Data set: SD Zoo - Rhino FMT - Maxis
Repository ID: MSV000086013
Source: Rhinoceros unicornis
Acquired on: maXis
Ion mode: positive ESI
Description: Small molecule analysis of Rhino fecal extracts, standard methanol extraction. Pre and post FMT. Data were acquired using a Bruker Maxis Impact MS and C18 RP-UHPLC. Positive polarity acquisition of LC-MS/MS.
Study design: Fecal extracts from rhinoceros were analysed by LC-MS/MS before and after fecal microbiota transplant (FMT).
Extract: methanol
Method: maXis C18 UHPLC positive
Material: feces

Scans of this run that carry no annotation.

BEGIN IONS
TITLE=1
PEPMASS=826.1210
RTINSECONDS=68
146.060 4
188.071 36
189.073 4
205.097 12
622.026 100
623.031 14
644.006 3
END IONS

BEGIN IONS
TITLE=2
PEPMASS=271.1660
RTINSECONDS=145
84.081 6
94.064 10
98.064 7
98.096 7
107.089 5
108.081 5
123.077 5
125.110 7
134.093 5
136.076 14
137.095 6
144.102 15
149.013 5
149.098 5
152.069 5
154.087 8
160.077 5
171.113 6
178.085 5
180.102 6
181.095 6
253.154 5
269.147 7
271.163 100
END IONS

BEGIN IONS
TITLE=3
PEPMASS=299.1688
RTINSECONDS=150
86.099 5
89.063 7
121.030 7
136.077 6
142.086 5
153.101 9
154.097 11
171.113 5
175.039 5
180.077 5
182.092 10
196.098 5
197.103 5
213.127 6
281.153 6
297.142 7
299.172 100
END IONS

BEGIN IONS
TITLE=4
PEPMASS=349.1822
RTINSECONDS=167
121.028 3
134.058 6
137.098 6
138.055 5
149.060 4
159.091 3
160.041 5
162.055 4
165.094 4
166.085 4
171.078 3
178.051 19
190.052 4
199.089 4
203.074 3
203.103 3
231.112 6
249.083 3
266.090 3
287.102 6
301.160 5
302.234 3
311.103 4
315.098 5
329.123 3
333.106 8
349.184 100
END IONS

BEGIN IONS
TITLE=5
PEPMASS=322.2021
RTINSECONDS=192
101.059 10
106.066 4
121.103 4
122.061 9
123.080 4
136.077 6
138.092 5
164.074 7
176.142 20
177.146 4
204.139 100
205.139 15
222.149 42
223.151 6
233.165 25
235.180 3
261.163 8
262.146 3
279.170 30
304.189 4
307.164 5
320.187 5
322.199 87
END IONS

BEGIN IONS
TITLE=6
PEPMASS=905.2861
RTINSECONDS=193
220.010 4
485.164 3
644.019 4
903.257 10
905.284 100
END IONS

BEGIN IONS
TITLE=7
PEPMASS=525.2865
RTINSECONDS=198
86.098 4
237.118 5
255.124 9
265.111 5
265.142 19
266.109 4
267.120 3
267.160 6
273.133 7
279.117 8
281.101 10
281.134 18
282.106 7
283.119 25
285.130 12
295.112 4
299.116 11
301.133 9
317.127 25
318.130 8
319.143 14
320.140 4
323.141 4
505.237 4
507.263 9
509.281 4
523.263 8
525.286 100
END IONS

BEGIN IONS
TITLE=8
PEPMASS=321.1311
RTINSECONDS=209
81.072 7
107.087 10
120.081 7
131.087 7
136.079 10
150.092 10
157.099 8
159.079 6
160.113 11
173.058 9
174.125 14
175.076 8
182.085 8
227.069 11
232.098 7
256.096 7
257.160 6
260.162 11
263.094 7
276.142 6
276.197 8
278.134 7
288.199 10
299.121 9
303.175 7
304.192 16
319.155 10
321.130 100
END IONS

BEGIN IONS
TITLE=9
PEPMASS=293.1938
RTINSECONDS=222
72.082 5
107.050 7
145.067 6
173.061 12
179.084 7
183.080 4
194.085 5
197.095 9
203.084 4
207.081 21
210.068 9
211.074 5
212.095 11
221.097 37
222.099 6
223.076 5
225.091 49
226.095 6
230.106 18
231.082 4
239.105 7
248.118 14
249.091 66
250.093 6
253.087 7
267.101 100
268.104 15
277.087 20
END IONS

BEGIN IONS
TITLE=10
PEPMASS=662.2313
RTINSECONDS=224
249.091 3
267.102 21
268.105 4
295.097 100
296.100 19
313.107 11
END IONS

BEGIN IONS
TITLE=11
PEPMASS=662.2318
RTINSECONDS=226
249.090 3
267.102 22
268.106 4
295.097 100
296.100 18
313.107 10
END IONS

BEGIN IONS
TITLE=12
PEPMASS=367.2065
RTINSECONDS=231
72.079 34
105.071 35
109.100 22
119.087 27
131.089 55
137.058 53
147.042 25
150.089 26
156.137 30
166.088 38
176.072 24
180.067 23
194.082 41
207.101 30
229.061 24
259.117 30
265.157 31
292.223 25
304.216 25
347.174 31
347.234 26
348.168 36
348.212 22
349.190 68
350.236 32
365.150 44
365.188 100
365.246 29
END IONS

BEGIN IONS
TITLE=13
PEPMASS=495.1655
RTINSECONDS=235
251.071 7
259.087 5
277.093 5
333.060 5
353.116 6
367.134 5
371.128 6
377.122 4
381.117 6
395.130 20
396.133 5
405.112 3
413.137 23
414.142 10
423.123 100
424.128 30
425.126 6
431.148 3
441.133 12
442.134 4
459.142 9
460.146 4
492.293 4
493.289 5
END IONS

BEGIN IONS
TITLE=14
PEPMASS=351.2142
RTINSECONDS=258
101.061 5
119.086 9
121.101 5
148.074 6
161.083 5
166.091 5
175.113 7
181.086 8
217.082 6
224.092 8
237.111 7
289.184 5
292.226 7
309.142 5
317.122 5
333.189 7
333.249 5
334.236 7
349.162 10
349.199 16
351.213 100
END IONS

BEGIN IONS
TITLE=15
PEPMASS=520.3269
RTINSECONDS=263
101.061 1
107.051 1
123.049 1
148.078 1
156.111 1
163.074 1
175.078 2
206.121 1
207.118 1
219.106 1
231.138 1
273.128 1
320.170 1
349.210 1
384.251 4
402.261 5
420.269 3
462.093 1
477.115 5
478.115 3
479.261 1
489.120 1
501.294 2
501.359 1
503.311 1
517.277 2
518.319 3
520.326 100
END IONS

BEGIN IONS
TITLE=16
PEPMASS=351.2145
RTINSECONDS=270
107.051 4
109.076 4
119.083 5
121.061 4
129.071 4
133.102 6
137.099 4
143.088 5
185.130 5
215.115 4
237.165 4
293.135 5
333.213 4
334.196 5
335.271 9
349.196 14
351.216 100
END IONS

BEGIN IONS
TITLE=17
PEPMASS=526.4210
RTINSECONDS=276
114.093 4
199.183 5
315.052 5
316.057 4
331.082 100
332.086 13
526.423 34
END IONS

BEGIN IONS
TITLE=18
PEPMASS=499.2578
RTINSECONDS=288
123.041 3
231.090 3
251.093 5
269.106 31
270.108 5
287.117 55
288.121 5
305.127 100
306.130 12
323.138 8
386.272 5
404.282 7
499.258 12
END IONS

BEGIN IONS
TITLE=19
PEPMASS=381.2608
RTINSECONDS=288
93.067 6
109.063 8
123.041 7
123.080 10
123.116 6
147.081 5
149.095 8
150.093 6
171.121 6
177.093 6
193.086 8
233.152 8
267.118 13
275.201 6
289.176 5
294.141 5
305.128 5
362.273 10
363.243 9
365.285 8
379.205 12
379.249 25
381.262 100
END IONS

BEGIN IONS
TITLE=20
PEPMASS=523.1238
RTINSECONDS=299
133.028 4
165.090 4
175.145 5
177.017 5
181.050 7
193.088 5
313.069 12
315.052 11
315.086 23
316.056 4
329.067 15
331.083 19
403.085 5
417.092 8
418.100 4
431.076 5
433.093 6
449.118 4
462.094 12
463.100 10
477.078 4
477.121 20
478.114 4
520.318 5
521.262 4
521.303 5
521.365 5
523.123 100
END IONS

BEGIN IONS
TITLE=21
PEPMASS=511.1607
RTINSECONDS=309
93.072 4
107.085 3
137.058 13
159.118 4
161.134 4
167.073 4
189.127 5
267.131 4
315.050 6
316.054 4
331.082 100
331.198 3
332.084 19
333.089 5
509.253 4
509.298 4
END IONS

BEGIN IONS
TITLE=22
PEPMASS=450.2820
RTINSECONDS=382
85.066 5
109.100 5
131.087 6
135.079 7
137.061 5
145.103 9
155.009 5
170.043 12
193.083 5
267.120 6
282.278 9
299.261 13
304.235 5
313.267 6
315.188 6
321.241 19
335.189 6
432.278 6
447.267 6
450.283 100
END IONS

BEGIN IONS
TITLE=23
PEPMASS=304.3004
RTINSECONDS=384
91.054 98
92.057 6
97.066 8
187.074 6
193.116 5
212.236 100
213.238 15
288.190 6
304.298 96
END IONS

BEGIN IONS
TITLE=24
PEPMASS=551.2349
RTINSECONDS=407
105.069 2
121.102 2
123.042 3
139.073 2
191.030 2
209.077 2
279.117 2
281.130 2
283.117 3
311.177 2
335.228 2
369.199 2
437.189 2
479.247 4
493.224 2
495.234 2
505.248 2
508.236 2
521.265 3
523.240 5
533.317 2
548.291 13
548.384 2
548.799 7
549.028 2
549.285 5
549.357 4
551.229 100
END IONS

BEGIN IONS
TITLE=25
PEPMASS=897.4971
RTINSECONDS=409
195.102 7
371.189 4
385.182 4
499.257 5
895.522 4
897.494 100
END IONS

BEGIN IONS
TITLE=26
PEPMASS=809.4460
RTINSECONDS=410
209.076 6
237.112 5
311.139 4
323.145 6
351.184 6
469.324 5
807.434 7
809.445 100
END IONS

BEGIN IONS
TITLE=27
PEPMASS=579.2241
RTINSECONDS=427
193.079 3
227.100 3
235.128 5
253.136 3
279.118 2
345.237 5
357.241 3
519.192 6
520.209 4
533.214 11
534.232 4
536.233 5
577.401 3
579.221 100
END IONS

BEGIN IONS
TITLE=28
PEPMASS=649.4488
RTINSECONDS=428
109.096 5
123.041 6
137.059 8
181.083 12
195.096 7
197.079 5
251.121 6
271.117 5
311.155 5
321.242 12
329.194 6
333.211 6
335.225 14
343.219 8
345.237 13
349.277 8
351.177 7
351.222 6
353.156 7
371.186 8
375.253 6
393.199 5
629.420 5
646.438 10
647.343 6
647.446 18
649.454 100
END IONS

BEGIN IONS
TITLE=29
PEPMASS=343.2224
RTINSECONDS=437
105.070 6
123.079 8
185.134 5
237.112 7
341.264 17
343.223 100
END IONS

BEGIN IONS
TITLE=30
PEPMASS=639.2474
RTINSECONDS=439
123.042 4
137.057 4
209.080 4
321.246 7
337.209 5
338.210 5
339.141 6
341.156 3
343.139 4
343.223 100
344.227 11
355.218 14
356.221 8
373.228 6
374.233 6
480.213 4
517.220 5
535.241 4
551.230 4
552.233 10
553.240 4
579.228 7
580.232 6
581.234 7
621.237 5
622.236 4
637.445 12
639.250 22
END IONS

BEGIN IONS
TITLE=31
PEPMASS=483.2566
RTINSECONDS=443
95.086 6
109.102 8
121.064 7
151.074 7
155.011 5
178.994 7
179.068 7
179.098 6
181.084 10
209.085 6
223.092 6
237.110 18
351.186 8
353.194 6
355.185 7
355.209 6
425.217 11
481.287 10
481.367 100
483.255 6
END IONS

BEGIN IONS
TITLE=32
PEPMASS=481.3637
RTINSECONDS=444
95.085 5
105.068 5
111.123 5
123.042 11
123.118 5
181.050 5
185.132 6
207.100 6
237.109 8
247.134 6
307.148 5
311.141 5
479.231 12
481.366 100
END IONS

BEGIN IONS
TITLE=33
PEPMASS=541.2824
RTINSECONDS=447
105.069 2
123.043 3
137.061 4
138.062 2
181.083 3
183.063 2
193.084 3
193.116 2
209.078 2
212.097 2
235.136 3
239.130 2
255.124 3
283.116 2
453.230 4
465.220 3
467.236 3
479.287 3
497.287 3
510.263 2
512.239 2
525.264 2
538.254 15
539.204 2
539.251 5
539.320 3
541.282 100
END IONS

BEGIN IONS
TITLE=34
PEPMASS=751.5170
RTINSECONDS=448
123.040 6
353.198 5
409.183 5
425.213 5
748.486 6
751.518 100
END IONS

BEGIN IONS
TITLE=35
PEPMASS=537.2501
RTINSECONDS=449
119.084 2
237.108 2
280.119 2
293.130 3
335.183 2
408.233 3
421.180 2
437.202 2
440.218 7
449.202 3
464.219 34
465.223 7
466.228 3
474.234 2
477.225 4
481.262 2
491.244 2
508.215 2
509.261 5
510.258 3
511.276 2
512.245 2
519.240 4
520.252 2
534.411 2
535.338 5
535.373 6
537.251 100
END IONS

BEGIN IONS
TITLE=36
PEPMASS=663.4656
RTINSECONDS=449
97.067 2
123.040 3
179.103 2
197.079 2
221.084 2
323.150 2
660.418 2
661.331 2
661.444 4
663.465 100
END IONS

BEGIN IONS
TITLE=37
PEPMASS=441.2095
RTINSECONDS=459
95.086 65
109.100 59
123.043 100
131.084 33
137.057 40
156.036 37
178.093 40
181.083 59
201.165 61
205.081 43
209.079 73
211.090 40
235.128 35
237.110 74
239.123 40
251.123 60
267.121 55
295.147 53
END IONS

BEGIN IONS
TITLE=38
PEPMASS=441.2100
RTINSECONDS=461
97.064 35
119.086 29
123.040 43
123.081 55
131.085 32
135.117 32
137.057 40
163.074 33
193.086 55
235.130 38
237.111 100
253.101 42
253.138 29
279.159 31
285.013 33
309.166 37
311.144 47
439.228 55
END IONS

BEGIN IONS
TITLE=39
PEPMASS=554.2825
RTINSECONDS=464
137.058 5
195.099 4
223.090 4
237.106 3
271.115 4
295.152 7
423.246 4
451.262 5
454.243 8
462.253 4
463.251 5
465.229 5
478.239 21
479.244 11
480.246 3
495.295 4
505.259 4
523.264 18
524.273 6
525.271 5
533.254 9
534.263 5
535.266 16
536.277 9
551.264 100
551.372 3
552.267 78
554.287 23
END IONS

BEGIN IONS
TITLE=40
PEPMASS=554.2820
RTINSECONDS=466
223.094 3
423.248 5
435.219 6
451.248 4
452.259 3
463.216 6
478.233 9
479.234 4
495.278 6
496.280 4
523.270 27
524.274 16
551.264 100
552.269 81
554.283 7
END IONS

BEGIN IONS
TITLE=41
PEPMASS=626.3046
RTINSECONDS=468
478.992 5
541.006 11
559.024 4
622.031 6
623.032 100
624.034 26
END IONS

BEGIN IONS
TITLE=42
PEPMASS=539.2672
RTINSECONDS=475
123.043 2
177.090 3
178.089 2
179.102 2
181.081 3
195.104 5
209.077 2
225.082 2
237.109 5
249.110 2
251.087 2
267.117 2
282.276 3
295.153 3
351.183 3
370.233 3
480.252 2
481.239 3
495.273 3
510.222 2
537.264 2
537.388 2
539.266 100
END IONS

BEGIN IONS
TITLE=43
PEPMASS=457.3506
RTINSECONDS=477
105.072 7
109.066 7
109.103 7
123.041 20
125.096 9
135.117 10
137.094 7
139.110 6
147.118 6
153.089 5
165.054 6
165.090 11
179.068 7
195.098 6
207.104 6
209.082 11
211.093 8
225.106 6
229.941 6
269.140 6
295.158 7
313.156 5
317.191 5
367.173 7
457.349 100
END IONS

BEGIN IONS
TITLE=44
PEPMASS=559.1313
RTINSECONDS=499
123.041 7
137.093 7
151.076 7
153.052 5
179.066 4
181.085 11
197.079 6
209.078 10
223.091 7
237.108 7
239.124 4
251.161 5
253.106 4
271.117 5
283.046 4
286.005 4
293.172 7
295.157 8
301.213 12
311.155 4
313.158 7
351.214 5
557.255 11
557.451 4
559.131 100
END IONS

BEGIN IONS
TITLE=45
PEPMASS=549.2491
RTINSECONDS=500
123.041 5
207.100 2
211.096 2
237.115 1
267.122 3
448.230 2
461.230 2
462.242 1
476.221 7
477.223 3
477.257 4
478.243 4
479.242 2
489.225 6
490.232 2
493.253 2
494.241 2
503.248 12
504.241 3
505.255 4
506.273 2
521.251 10
522.276 2
523.268 1
524.274 2
547.317 1
547.444 2
549.250 100
END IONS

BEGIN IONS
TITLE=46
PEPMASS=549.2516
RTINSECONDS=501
119.087 1
123.042 1
181.084 2
197.081 1
223.091 1
263.127 1
281.103 1
461.195 3
462.269 1
463.205 1
476.225 2
477.272 4
478.240 4
479.244 2
487.223 1
489.231 7
490.234 3
492.255 1
493.265 1
494.225 2
503.248 7
504.247 3
505.259 4
506.265 1
521.262 6
522.261 2
523.268 4
549.250 100
END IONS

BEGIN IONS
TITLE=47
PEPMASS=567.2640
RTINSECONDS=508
123.040 9
179.068 6
181.083 5
193.085 7
237.113 5
249.111 7
282.279 6
283.113 5
310.312 11
383.174 5
454.234 8
455.240 6
476.222 5
477.263 8
479.272 7
493.257 6
494.222 8
495.280 10
503.243 13
504.249 8
505.266 27
506.249 10
521.252 12
523.276 22
539.266 10
540.279 8
565.247 42
567.261 100
END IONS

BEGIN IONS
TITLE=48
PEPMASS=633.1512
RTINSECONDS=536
121.062 4
123.042 8
137.055 7
177.091 6
179.067 6
181.081 8
184.895 5
193.083 12
197.074 7
205.044 4
209.078 9
237.108 12
253.144 7
277.142 6
291.187 4
295.152 13
305.143 5
323.145 4
327.141 6
329.161 7
330.164 5
341.156 6
357.073 6
361.032 6
385.192 5
631.349 5
631.408 6
633.152 100
END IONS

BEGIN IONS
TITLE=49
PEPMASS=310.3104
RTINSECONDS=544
80.950 71
81.071 77
83.086 74
88.076 100
95.088 54
97.065 85
97.103 59
102.092 59
109.100 59
111.117 66
123.041 99
135.117 85
139.111 53
149.134 61
163.072 62
163.149 53
181.080 66
237.114 66
251.121 87
253.097 73
310.307 86
END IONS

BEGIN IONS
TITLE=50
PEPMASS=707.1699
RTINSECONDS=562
80.949 4
123.042 10
145.022 3
181.079 6
195.099 3
197.076 3
223.063 3
225.059 3
237.106 6
251.128 3
255.119 3
281.133 4
283.121 2
295.150 4
307.155 3
311.141 3
312.149 4
337.159 3
355.071 4
356.078 5
359.026 4
368.177 3
381.185 6
391.247 3
407.197 3
425.207 3
705.358 3
707.169 100
END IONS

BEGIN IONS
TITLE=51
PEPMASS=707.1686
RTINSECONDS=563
80.948 2
123.042 3
137.060 3
164.081 2
181.084 2
197.080 3
211.094 3
223.063 3
237.110 2
255.120 3
279.155 2
281.049 2
285.009 3
286.008 3
293.124 2
295.146 2
299.069 3
301.058 3
311.145 3
329.159 3
355.071 2
356.069 3
357.067 4
358.071 2
361.025 3
369.189 3
705.380 2
707.169 100
END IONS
